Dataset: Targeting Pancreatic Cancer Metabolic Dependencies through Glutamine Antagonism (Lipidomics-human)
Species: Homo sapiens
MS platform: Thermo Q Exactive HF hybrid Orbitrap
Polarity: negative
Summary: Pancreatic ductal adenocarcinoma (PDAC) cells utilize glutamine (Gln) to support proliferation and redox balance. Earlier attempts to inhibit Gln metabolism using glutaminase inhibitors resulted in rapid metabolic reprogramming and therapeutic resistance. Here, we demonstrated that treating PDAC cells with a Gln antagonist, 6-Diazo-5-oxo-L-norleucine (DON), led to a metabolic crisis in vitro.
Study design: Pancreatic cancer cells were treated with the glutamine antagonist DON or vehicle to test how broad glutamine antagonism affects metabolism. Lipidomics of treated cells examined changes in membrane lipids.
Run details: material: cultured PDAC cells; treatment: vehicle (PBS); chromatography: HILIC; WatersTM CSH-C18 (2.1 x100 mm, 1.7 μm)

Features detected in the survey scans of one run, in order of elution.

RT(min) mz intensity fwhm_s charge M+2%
14.83 77.7568 2.9e4 5 - -
14.83 175.9350 2.4e4 7 - -
14.83 176.9319 2.4e4 10 - -
14.83 77.7461 2.2e4 7 - -
14.83 332.8360 1.8e4 12 - -
14.83 77.7795 1.8e4 10 - -
14.83 91.0056 1.8e4 14 - -
14.85 179.8813 5.3e4 10 - -
14.85 77.7803 5.0e4 7 - -
14.85 121.5366 5.0e4 15 - -
14.85 450.7889 4.9e4 11 - -
14.85 176.9161 4.8e4 8 - -
14.85 236.8823 4.8e4 10 - -
14.85 121.5139 4.5e4 8 - -
14.85 218.9040 4.5e4 12 - -
14.85 195.9252 4.3e4 8 - -
14.85 96.7328 4.2e4 8 - -
14.85 97.1857 4.2e4 11 - -
14.85 238.8902 4.0e4 18 - -
14.85 176.9326 3.7e4 11 - -
14.85 254.8931 2.8e4 8 - -
14.85 121.4700 2.8e4 11 - -
14.85 143.9139 2.7e4 18 - -
14.85 77.7467 2.6e4 8 - -
14.85 77.7919 2.5e4 13 - -
14.85 106.0395 2.5e4 14 - -
14.85 288.8303 2.4e4 16 - -
14.85 121.5587 2.3e4 14 - -
14.85 278.9098 2.1e4 14 - -
14.87 121.4929 6.1e4 14 - -
14.87 94.9961 6.0e4 11 - -
14.87 352.8224 5.3e4 14 - -
14.87 90.9858 5.0e4 12 - -
14.87 77.7573 4.8e4 5 - -
14.87 98.9722 4.6e4 12 - -
14.87 486.0548 3.1e4 16 - -
14.87 91.0364 2.1e4 26 - -
14.87 264.9413 2.1e4 10 - -
14.87 456.8054 2.1e4 12 - -
14.87 368.7869 2.0e4 12 - -
14.87 97.9625 1.9e4 11 - -
14.87 390.7691 1.9e4 15 - -
14.87 472.7708 1.9e4 12 - -
14.87 256.8510 1.8e4 15 - -
14.87 176.8837 1.8e4 12 - -
14.89 138.9692 8.9e4 15 - -
14.89 482.9597 4.1e4 47 - -
14.89 121.5372 3.7e4 7 - -
14.89 121.5153 3.5e4 15 - -
14.89 77.7810 3.4e4 5 - -
14.89 175.9364 3.0e4 12 - -
14.89 374.8041 2.5e4 18 - -
14.89 294.8474 2.4e4 23 - -
14.89 112.0506 2.0e4 12 - -
14.89 135.9701 1.9e4 19 - -
14.89 296.9205 1.8e4 12 - -
14.89 125.8994 1.8e4 8 - -
14.89 232.8820 1.8e4 18 - -
14.91 125.8986 3.7e4 36 - -
14.91 348.9012 3.3e4 16 - -
14.91 290.9666 3.0e4 16 - -
14.94 165.0185 2.0e4 56 - -
14.94 254.9103 2.0e4 5 - -
14.94 214.9681 1.9e4 15 - -
14.96 158.9338 3.2e4 43 - -
14.96 79.9559 2.0e4 4 - -
14.96 254.9902 1.8e4 12 - -
14.98 272.8825 8.7e4 11 - -
14.98 121.4925 2.3e4 34 - -
15.01 94.9916 6.4e4 11 - -
15.01 121.5372 2.2e4 4 - -
15.01 116.0706 2.0e4 43 - -
15.01 121.4932 1.8e4 7 - -
15.03 96.9416 8.7e4 6 - -
15.03 90.9544 5.1e4 27 - -
15.07 94.9915 6.1e4 14 - -
15.07 114.9358 3.3e4 23 - -
15.10 114.9350 3.6e4 19 - -
15.10 121.5355 2.3e4 10 - -
15.14 76.9569 1.8e4 12 - -
15.19 157.1226 2.4e4 54 - -
15.21 121.4932 2.2e4 8 - -
15.21 121.5365 2.2e4 12 - -
15.21 77.7808 1.9e4 10 - -
15.21 77.7582 1.9e4 7 - -
15.24 112.9844 2.8e4 58 - -
15.24 192.9184 1.9e4 15 - -
15.26 162.9585 2.2e4 23 - -
15.26 173.9570 1.9e4 26 - -
15.28 121.4926 2.0e4 12 - -
15.33 232.9239 2.8e4 155 - -
15.35 173.0087 2.0e4 20 - -
15.37 204.9318 1.9e4 25 - -
15.40 94.9914 6.3e4 15 1 -
15.40 94.9629 5.8e4 10 - -
15.40 128.0343 2.2e4 30 - -
15.40 121.4909 2.0e4 11 - -
15.42 90.9548 4.9e4 10 - -
15.44 152.9265 2.0e4 25 - -
15.47 121.5361 2.0e4 7 - -
